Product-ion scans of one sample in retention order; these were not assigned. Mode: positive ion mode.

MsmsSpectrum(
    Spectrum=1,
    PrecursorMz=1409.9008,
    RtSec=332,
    ions=[(96.996, 1), (123.052, 1), (139.086, 1), (147.092, 1), (155.084, 1), (157.025, 1), (183.117, 2), (191.125, 1), (195.118, 1), (205.138, 1), (215.145, 1), (223.151, 4), (224.154, 1), (231.154, 1), (249.082, 1), (249.170, 2), (250.172, 1), (251.183, 1), (263.186, 3), (267.216, 1), (307.214, 1), (321.231, 1), (339.244, 1), (351.282, 1), (405.293, 1), (425.297, 1), (569.382, 1), (597.382, 1), (619.382, 1), (619.414, 1), (620.430, 1), (633.398, 1), (709.453, 2), (1127.669, 1), (1407.869, 5), (1409.898, 100)]
)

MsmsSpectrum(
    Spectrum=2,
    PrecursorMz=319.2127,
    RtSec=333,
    ions=[(68.998, 4), (84.926, 17), (91.021, 9), (92.026, 4), (93.037, 10), (95.053, 10), (97.030, 5), (105.038, 10), (107.054, 17), (115.026, 5), (119.056, 15), (121.071, 7), (129.041, 7), (131.057, 14), (132.064, 5), (133.074, 10), (142.053, 4), (145.075, 7), (147.055, 6), (147.091, 4), (161.072, 6), (161.106, 4), (162.949, 34), (165.068, 7), (169.078, 7), (172.103, 4), (173.107, 7), (180.963, 33), (183.095, 4), (185.115, 5), (198.974, 12), (199.090, 6), (211.126, 4), (213.144, 4), (229.142, 4), (319.213, 100)]
)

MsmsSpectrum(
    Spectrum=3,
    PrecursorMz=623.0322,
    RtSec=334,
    ions=[(269.924, 4), (289.931, 6), (291.925, 4), (329.947, 4), (331.944, 9), (351.948, 5), (393.965, 18), (413.971, 13), (415.966, 11), (455.982, 17), (457.978, 6), (475.990, 16), (477.986, 32), (540.004, 78), (541.006, 10), (558.016, 25), (568.298, 36), (569.302, 12), (623.032, 100)]
)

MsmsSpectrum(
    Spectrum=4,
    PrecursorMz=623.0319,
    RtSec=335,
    ions=[(250.090, 4), (289.931, 4), (331.943, 8), (341.173, 5), (351.952, 7), (380.206, 5), (393.963, 18), (413.971, 10), (415.966, 9), (455.982, 14), (457.978, 4), (475.990, 19), (477.985, 33), (540.004, 80), (541.008, 10), (550.287, 6), (558.015, 25), (568.299, 65), (569.302, 20), (623.032, 100)]
)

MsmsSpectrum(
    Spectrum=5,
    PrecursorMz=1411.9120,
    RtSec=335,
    ions=[(123.053, 2), (155.084, 2), (157.027, 1), (183.115, 1), (185.023, 1), (223.151, 2), (225.171, 1), (249.168, 2), (263.186, 2), (647.416, 1), (1407.888, 2), (1408.889, 3), (1409.900, 29), (1411.913, 100)]
)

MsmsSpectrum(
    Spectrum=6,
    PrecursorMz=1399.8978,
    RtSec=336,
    ions=[(129.062, 2), (223.151, 7), (249.079, 2), (249.169, 2), (263.185, 5), (307.214, 2), (701.439, 2), (709.439, 2), (1395.885, 16), (1396.890, 30), (1397.899, 52), (1399.897, 100)]
)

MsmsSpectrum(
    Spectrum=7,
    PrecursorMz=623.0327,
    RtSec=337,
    ions=[(269.923, 4), (289.929, 5), (331.942, 10), (351.952, 7), (353.945, 4), (393.964, 18), (413.971, 11), (415.965, 10), (455.983, 15), (457.978, 5), (475.990, 18), (477.985, 33), (478.986, 4), (540.004, 81), (541.008, 11), (558.015, 28), (568.299, 6), (623.031, 100)]
)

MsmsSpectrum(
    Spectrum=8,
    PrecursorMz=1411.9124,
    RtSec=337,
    ions=[(123.051, 1), (157.025, 1), (179.122, 1), (183.116, 1), (185.024, 1), (223.151, 3), (249.161, 1), (263.186, 2), (277.131, 1), (315.220, 1), (615.391, 1), (709.452, 1), (1407.882, 2), (1408.893, 3), (1409.891, 26), (1411.914, 100)]
)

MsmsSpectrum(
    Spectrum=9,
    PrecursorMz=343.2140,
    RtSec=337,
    ions=[(81.036, 4), (95.054, 4), (106.037, 5), (107.042, 6), (130.044, 4), (282.262, 4), (326.272, 23), (327.281, 5), (328.289, 100), (329.288, 4), (341.194, 15), (341.256, 7), (343.212, 9)]
)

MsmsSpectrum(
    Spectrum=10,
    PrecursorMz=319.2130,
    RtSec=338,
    ions=[(79.020, 8), (84.927, 22), (91.021, 12), (93.036, 6), (95.015, 9), (95.054, 7), (105.040, 6), (107.056, 8), (119.056, 21), (121.036, 6), (121.073, 6), (129.043, 7), (130.051, 6), (131.058, 13), (133.075, 23), (135.091, 10), (143.060, 18), (145.075, 12), (147.056, 7), (147.090, 8), (151.088, 8), (156.068, 6), (157.078, 7), (159.091, 9), (161.071, 11), (161.108, 9), (162.948, 39), (163.051, 7), (169.080, 6), (173.109, 6), (180.962, 38), (182.960, 7), (183.099, 7), (197.114, 6), (317.198, 8), (319.213, 100)]
)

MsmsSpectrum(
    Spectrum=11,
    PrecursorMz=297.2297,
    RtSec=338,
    ions=[(67.017, 3), (79.019, 4), (81.035, 11), (83.052, 3), (93.038, 7), (95.053, 22), (107.056, 4), (109.071, 11), (113.030, 6), (121.072, 6), (127.047, 3), (135.089, 6), (153.103, 5), (169.136, 26), (183.116, 100), (184.120, 10), (251.221, 11)]
)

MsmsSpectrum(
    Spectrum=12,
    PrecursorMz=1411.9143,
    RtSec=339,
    ions=[(223.153, 2), (1407.892, 1), (1408.871, 2), (1409.899, 38), (1411.916, 100)]
)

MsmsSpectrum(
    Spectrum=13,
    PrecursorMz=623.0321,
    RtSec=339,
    ions=[(289.928, 4), (327.183, 5), (327.218, 15), (331.944, 9), (351.949, 5), (393.962, 17), (413.972, 11), (415.965, 12), (455.983, 16), (475.991, 18), (477.985, 32), (478.986, 5), (540.005, 87), (541.007, 9), (558.015, 26), (623.031, 100)]
)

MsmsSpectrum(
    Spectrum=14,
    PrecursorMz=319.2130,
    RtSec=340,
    ions=[(67.017, 4), (81.035, 17), (84.924, 11), (91.021, 5), (93.036, 9), (95.054, 7), (105.038, 14), (107.021, 4), (107.055, 13), (109.035, 4), (109.068, 4), (119.057, 10), (121.072, 6), (123.052, 5), (131.055, 5), (133.074, 10), (135.052, 5), (135.090, 5), (142.050, 3), (145.075, 3), (147.055, 4), (147.092, 4), (151.054, 4), (152.093, 3), (155.061, 4), (157.077, 4), (159.057, 4), (159.095, 5), (161.111, 4), (162.951, 24), (173.109, 4), (180.963, 20), (187.090, 3), (201.105, 4), (212.138, 3), (319.213, 100)]
)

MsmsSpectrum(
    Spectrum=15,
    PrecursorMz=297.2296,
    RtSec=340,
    ions=[(67.017, 9), (69.032, 12), (79.019, 22), (81.035, 34), (83.015, 17), (83.051, 21), (91.021, 11), (93.037, 42), (95.053, 42), (97.033, 20), (105.040, 10), (107.055, 39), (109.071, 28), (111.050, 18), (119.057, 12), (121.072, 27), (123.088, 6), (131.059, 10), (133.073, 8), (135.054, 8), (135.090, 47), (137.106, 8), (145.075, 12), (149.071, 7), (149.106, 10), (153.102, 100), (154.106, 7), (162.951, 6), (163.088, 6), (169.136, 7), (181.136, 10), (183.117, 30), (233.209, 10), (251.220, 12), (261.205, 9), (279.220, 10)]
)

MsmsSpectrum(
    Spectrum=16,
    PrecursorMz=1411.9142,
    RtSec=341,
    ions=[(1407.886, 2), (1408.893, 3), (1409.900, 52), (1411.915, 100)]
)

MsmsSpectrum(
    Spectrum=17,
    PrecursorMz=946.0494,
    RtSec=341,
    ions=[(96.996, 50), (101.028, 6), (111.014, 4), (116.989, 6), (123.052, 3), (129.027, 8), (131.007, 7), (139.013, 4), (155.083, 6), (157.025, 100), (158.029, 10), (161.058, 7), (171.041, 4), (183.117, 10), (185.023, 79), (186.027, 6), (199.039, 16), (223.151, 12), (249.081, 59), (249.169, 11), (250.083, 8), (341.236, 3), (577.355, 6), (627.386, 4), (631.414, 3), (645.401, 4), (695.436, 3), (943.522, 5)]
)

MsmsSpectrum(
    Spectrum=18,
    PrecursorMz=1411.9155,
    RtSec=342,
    ions=[(1408.875, 3), (1409.904, 73), (1411.914, 100)]
)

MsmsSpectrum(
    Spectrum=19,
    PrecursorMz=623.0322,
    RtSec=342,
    ions=[(289.931, 6), (331.943, 10), (351.952, 6), (353.944, 4), (393.964, 18), (413.971, 10), (415.966, 12), (455.983, 17), (457.979, 5), (475.990, 15), (477.986, 30), (540.004, 81), (541.007, 8), (558.015, 25), (623.033, 100)]
)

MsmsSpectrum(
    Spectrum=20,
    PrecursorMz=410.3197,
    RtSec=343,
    ions=[(79.020, 5), (94.032, 7), (95.052, 10), (97.069, 9), (98.028, 6), (108.999, 5), (109.069, 5), (122.031, 8), (126.027, 5), (127.013, 7), (140.042, 8), (144.040, 93), (156.041, 25), (168.044, 8), (182.057, 5), (186.055, 55), (196.075, 14), (264.251, 6), (266.270, 6), (290.274, 6), (304.292, 4), (335.176, 6), (350.291, 5), (363.291, 4), (364.314, 4), (366.287, 12), (371.203, 9), (374.299, 5), (380.310, 47), (381.312, 18), (382.313, 5), (391.301, 5), (392.310, 56), (393.314, 18), (408.266, 40), (410.318, 100)]
)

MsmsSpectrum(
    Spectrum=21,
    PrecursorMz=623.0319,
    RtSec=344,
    ions=[(289.930, 6), (291.925, 4), (331.944, 8), (351.951, 6), (353.948, 4), (393.963, 16), (413.969, 11), (415.967, 8), (455.982, 17), (457.981, 4), (475.990, 16), (477.985, 28), (478.980, 4), (540.004, 80), (541.006, 9), (558.017, 22), (623.033, 100)]
)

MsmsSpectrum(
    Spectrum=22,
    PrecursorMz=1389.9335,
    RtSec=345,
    ions=[(123.052, 17), (129.026, 13), (183.116, 25), (191.123, 14), (209.061, 15), (223.151, 100), (224.155, 15), (241.091, 19), (263.186, 86), (264.190, 18), (267.218, 37), (269.123, 16), (277.131, 14), (289.202, 16), (295.215, 15), (307.216, 24), (309.158, 16), (321.233, 13), (339.244, 18), (351.281, 15), (361.266, 13), (365.224, 14), (405.256, 20), (405.292, 21), (567.367, 14), (569.382, 22), (585.378, 30), (587.393, 29), (601.408, 18), (603.389, 18), (617.405, 26), (619.421, 35), (635.415, 23), (637.431, 21), (651.447, 21), (669.457, 20)]
)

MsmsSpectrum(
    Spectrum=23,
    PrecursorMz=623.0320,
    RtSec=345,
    ions=[(287.934, 4), (289.931, 4), (331.942, 8), (351.952, 6), (353.947, 4), (393.964, 17), (413.972, 9), (415.966, 11), (455.981, 14), (457.977, 5), (475.989, 15), (477.985, 32), (478.985, 4), (540.004, 79), (541.009, 10), (558.015, 24), (623.032, 100)]
)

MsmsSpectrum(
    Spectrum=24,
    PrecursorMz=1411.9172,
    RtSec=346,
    ions=[(709.454, 1), (714.444, 1), (714.945, 1), (725.448, 1), (1409.904, 3), (1411.917, 100)]
)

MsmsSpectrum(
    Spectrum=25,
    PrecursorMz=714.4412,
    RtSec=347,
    ions=[(95.054, 5), (121.071, 7), (123.052, 6), (129.027, 9), (139.085, 7), (147.091, 5), (149.108, 7), (155.082, 7), (183.117, 23), (191.122, 5), (223.152, 14), (263.185, 10), (267.221, 7), (276.154, 4), (282.154, 5), (290.166, 6), (316.187, 6), (324.187, 7), (337.158, 6), (351.176, 8), (354.193, 5), (369.188, 5), (385.217, 7), (395.203, 9), (397.147, 12), (398.149, 5), (413.142, 10), (431.157, 5), (572.320, 11), (572.821, 8), (689.423, 6), (689.931, 6), (691.391, 4), (705.431, 7), (707.406, 7), (714.443, 100)]
)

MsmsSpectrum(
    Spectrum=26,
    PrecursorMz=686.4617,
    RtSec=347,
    ions=[(96.995, 20), (97.032, 35), (121.073, 26), (123.050, 30), (125.067, 24), (129.027, 56), (129.063, 33), (133.073, 18), (135.090, 33), (139.085, 25), (145.076, 19), (147.054, 17), (147.091, 37), (149.108, 25), (155.082, 19), (161.107, 35), (163.088, 18), (165.103, 19), (167.118, 18), (175.124, 24), (177.143, 19), (183.115, 38), (187.124, 17), (193.066, 28), (209.063, 30), (221.135, 17), (223.153, 100), (224.156, 22), (245.173, 19), (251.186, 17), (263.185, 49), (267.220, 25), (307.215, 18), (339.244, 17), (683.435, 68), (684.438, 25)]
)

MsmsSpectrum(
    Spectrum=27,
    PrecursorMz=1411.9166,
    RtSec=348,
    ions=[(223.152, 1), (249.170, 1), (709.455, 1), (725.445, 1), (1407.870, 1), (1408.898, 1), (1409.900, 16), (1411.916, 100)]
)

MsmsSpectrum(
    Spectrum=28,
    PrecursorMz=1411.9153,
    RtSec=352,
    ions=[(223.151, 3), (263.185, 2), (1408.886, 3), (1409.902, 59), (1411.914, 100)]
)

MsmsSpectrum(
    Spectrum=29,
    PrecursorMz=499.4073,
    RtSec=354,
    ions=[(84.046, 5), (111.062, 11), (112.082, 29), (116.078, 6), (129.075, 10), (144.076, 6), (157.109, 4), (172.111, 100), (173.113, 12), (300.277, 4), (328.314, 3), (350.293, 4), (421.371, 4), (439.384, 76), (440.387, 23), (499.407, 32)]
)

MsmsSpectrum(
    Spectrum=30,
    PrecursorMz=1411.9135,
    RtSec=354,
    ions=[(1409.902, 100), (1411.912, 82)]
)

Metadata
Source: Rivulariaceae (cyanobacteria)
Mass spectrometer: maXis
Method: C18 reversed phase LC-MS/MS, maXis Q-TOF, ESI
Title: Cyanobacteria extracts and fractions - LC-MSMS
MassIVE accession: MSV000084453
